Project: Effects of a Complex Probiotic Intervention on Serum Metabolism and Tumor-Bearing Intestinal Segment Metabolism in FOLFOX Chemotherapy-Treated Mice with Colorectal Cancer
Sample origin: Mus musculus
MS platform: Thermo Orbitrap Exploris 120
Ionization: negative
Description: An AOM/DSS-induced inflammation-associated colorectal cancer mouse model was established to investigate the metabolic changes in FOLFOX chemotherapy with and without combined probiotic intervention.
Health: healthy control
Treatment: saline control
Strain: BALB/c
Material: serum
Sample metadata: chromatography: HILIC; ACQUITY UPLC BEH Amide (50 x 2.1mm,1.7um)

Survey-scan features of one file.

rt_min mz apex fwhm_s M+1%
3.10 628.767 6.0e4 5 -
3.10 591.807 5.0e4 9 -
3.10 434.812 3.4e4 4 -
3.10 134.865 3.3e4 6 -
3.10 590.809 2.8e4 4 -
3.10 492.834 2.3e4 5 -
3.10 532.790 2.2e4 4 -
3.10 297.279 2.1e4 11 -
3.10 118.992 2.1e4 5 -
3.10 390.294 2.0e4 11 -
3.10 457.235 1.8e4 8 -
3.10 157.087 1.8e4 7 -
3.10 593.807 1.7e4 4 -
3.11 116.035 3.6e5 5 5
3.11 215.032 1.7e5 9 -
3.11 296.098 6.8e4 5 -
3.11 217.029 5.2e4 7 -
3.11 158.045 5.0e4 4 -
3.11 380.256 4.5e4 12 -
3.11 395.853 3.1e4 7 -
3.11 353.843 2.9e4 7 -
3.11 628.824 2.8e4 6 -
3.11 336.835 2.8e4 6 -
3.11 451.820 2.7e4 5 -
3.11 238.858 2.7e4 6 -
3.11 549.797 2.3e4 4 -
3.11 394.858 2.2e4 4 -
3.11 612.795 2.2e4 6 -
3.11 185.056 2.1e4 4 -
3.11 177.030 2.1e4 8 -
3.11 129.030 2.1e4 6 -
3.11 193.025 1.9e4 6 -
3.13 162.939 5.1e5 8 -
3.13 376.905 6.4e4 10 -
3.13 103.003 5.0e4 12 -
3.13 432.871 4.9e4 7 -
3.13 164.938 4.6e4 7 -
3.13 530.849 4.0e4 5 -
3.13 493.831 3.7e4 6 -
3.13 133.014 3.3e4 12 -
3.13 216.987 3.0e4 5 -
3.13 416.840 2.8e4 5 -
3.13 514.817 2.5e4 5 -
3.13 710.771 2.3e4 4 -
3.13 105.989 1.9e4 7 -
3.13 293.211 1.8e4 10 -
3.14 196.072 1.9e5 3 -
3.14 474.882 5.2e4 9 -
3.14 334.895 4.3e4 10 -
3.14 495.268 3.4e4 4 -
3.14 575.834 2.8e4 5 -
3.14 236.918 2.7e4 10 -
3.14 318.863 2.6e4 10 -
3.14 632.871 2.1e4 8 -
3.14 533.823 1.7e4 6 -
3.15 242.051 5.4e5 7 7
3.15 278.928 4.4e4 12 -
3.15 477.857 2.8e4 7 -
3.15 240.036 2.7e4 7 -
3.15 398.123 2.1e4 6 -
3.15 252.062 2.1e4 7 -
3.15 337.869 2.0e4 7 -
3.15 220.887 1.9e4 8 -
3.15 201.013 1.7e4 5 -
3.17 88.040 1.6e5 3 -
3.17 341.083 1.1e5 7 12
3.17 173.056 1.0e5 3 -
3.17 253.056 4.6e4 7 -
3.17 413.167 3.7e4 3 -
3.17 325.088 2.9e4 8 -
3.17 163.061 2.3e4 8 -
3.17 514.875 1.9e4 9 -
3.17 145.061 1.9e4 6 -
3.20 229.082 3.5e4 10 -
3.20 556.885 2.6e4 8 -
3.20 379.880 2.5e4 8 -
3.20 213.113 2.5e4 4 -
3.20 318.921 1.8e4 7 -
3.21 170.057 1.9e4 6 -
3.21 416.898 1.8e4 8 -
3.22 199.097 8.9e4 3 -
3.22 271.154 3.4e4 3 -
3.22 458.908 3.1e4 10 -
3.24 478.983 3.0e4 6 -
3.24 616.897 2.0e4 6 -
3.24 219.977 1.8e4 7 -
3.25 201.113 1.0e5 3 -
3.25 360.931 3.9e4 7 -
3.25 181.014 2.1e4 6 -
3.26 165.019 3.9e4 12 -
3.26 235.953 2.7e4 7 -
3.29 532.981 1.4e6 3 -
3.29 246.980 1.0e6 3 -
3.29 389.999 9.4e5 8 -
3.29 450.979 8.0e5 3 -
3.29 368.976 3.8e5 2 -
3.30 127.001 1.6e6 8 -
3.30 171.027 1.1e6 5 -
3.30 291.006 1.0e6 7 -
3.30 485.001 9.7e5 7 -
3.30 567.004 7.2e5 7 -
3.31 863.003 1.8e6 5 -
3.31 537.014 1.7e6 5 -
3.31 874.986 1.1e6 6 -
3.31 649.007 8.1e5 6 -
3.31 701.020 8.1e5 6 -
3.31 511.025 6.4e5 8 -
3.31 337.235 4.1e5 7 -
3.32 1190.513 1.8e6 4 -
3.32 97.672 1.7e6 3 -
3.32 70.449 1.7e6 4 -
3.32 82.111 1.4e6 6 -
3.32 79.560 1.2e6 4 -
3.32 1106.037 9.3e5 3 -
3.32 115.895 7.3e5 3 -
3.32 401.040 7.1e5 4 -
3.32 94.447 6.4e5 4 -
3.32 118.557 5.8e5 4 -
3.32 908.015 5.6e5 3 -
3.32 117.258 5.3e5 5 -
3.32 93.116 5.3e5 3 -
3.32 89.891 5.2e5 4 -
3.32 715.996 5.0e5 3 -
3.32 306.013 4.9e5 4 -
3.32 731.009 4.9e5 6 -
3.32 108.114 4.8e5 3 -
3.32 70.560 4.3e5 3 -
3.33 756.539 1.7e6 4 -
3.33 373.009 1.5e6 7 -
3.33 619.017 1.2e6 6 -
3.33 106.783 1.0e6 4 -
3.33 1168.357 8.9e5 3 -
3.33 1133.038 8.8e5 4 -
3.33 1176.346 7.0e5 3 -
3.33 483.042 6.0e5 4 -
3.33 103.558 5.7e5 3 -
3.33 88.671 5.7e5 4 -
3.33 85.335 5.6e5 4 -
3.33 96.757 5.5e5 6 -
3.33 1168.691 4.9e5 4 -
3.33 82.003 4.9e5 9 -
3.33 97.783 4.4e5 3 -
3.33 716.008 4.2e5 4 -
3.33 137.759 3.8e5 3 -
3.34 1120.491 1.8e6 5 -
3.34 455.011 1.5e6 7 -
3.34 91.222 1.2e6 6 -
3.34 100.334 1.0e6 5 -
3.34 429.021 5.6e5 8 -
3.34 77.555 5.5e5 5 -
3.34 124.001 4.8e5 6 -
3.34 86.667 3.9e5 5 -
3.34 96.755 3.8e5 6 -
3.34 73.029 3.7e5 11 -
3.34 95.778 3.2e5 4 -
3.34 113.024 3.2e5 9 -
3.35 997.487 1.7e6 6 -
3.35 72.999 1.6e6 5 -
3.35 673.025 1.5e6 7 -
3.35 1131.970 1.5e6 5 -
3.35 575.493 1.5e6 6 -
3.35 1173.475 9.5e5 5 111
3.35 116.972 4.4e5 8 -
3.36 669.476 1.7e6 3 -
3.36 1009.468 1.5e6 3 96
3.36 927.464 1.2e6 4 106
3.36 886.463 1.2e6 3 68
3.36 1050.469 1.1e6 3 -
3.36 968.466 1.1e6 6 -
3.36 845.462 1.1e6 3 106
3.36 1143.951 1.0e6 6 -
3.36 676.990 1.0e6 4 -
3.36 1132.473 9.7e5 5 -
3.36 942.994 8.7e5 7 -
3.36 1091.471 7.8e5 6 153
3.36 1021.449 7.6e5 3 -
3.36 771.476 3.9e5 3 -
3.36 155.032 3.4e5 8 -
3.37 647.969 1.5e6 3 -
3.37 729.972 1.5e6 3 -
3.37 1032.926 1.5e6 3 -
3.37 979.946 1.4e6 3 67
3.37 897.942 1.4e6 3 56
3.37 1020.947 1.4e6 3 -
3.37 1061.949 1.2e6 7 66
3.37 770.973 1.2e6 5 -
3.37 1102.949 1.2e6 3 -
3.37 804.461 1.1e6 4 -
3.37 1114.930 1.1e6 3 -
3.37 1073.929 1.0e6 2 -
3.37 763.459 1.0e6 4 81
3.37 533.990 1.0e6 7 -
3.37 782.954 9.1e5 3 -
3.37 587.474 7.7e5 4 36
3.37 823.955 7.6e5 3 -
3.37 939.447 6.6e5 3 -
3.37 1048.961 5.7e5 3 -
3.37 730.475 5.1e5 3 -
3.37 1033.429 4.9e5 2 -
3.37 472.002 4.6e5 3 -
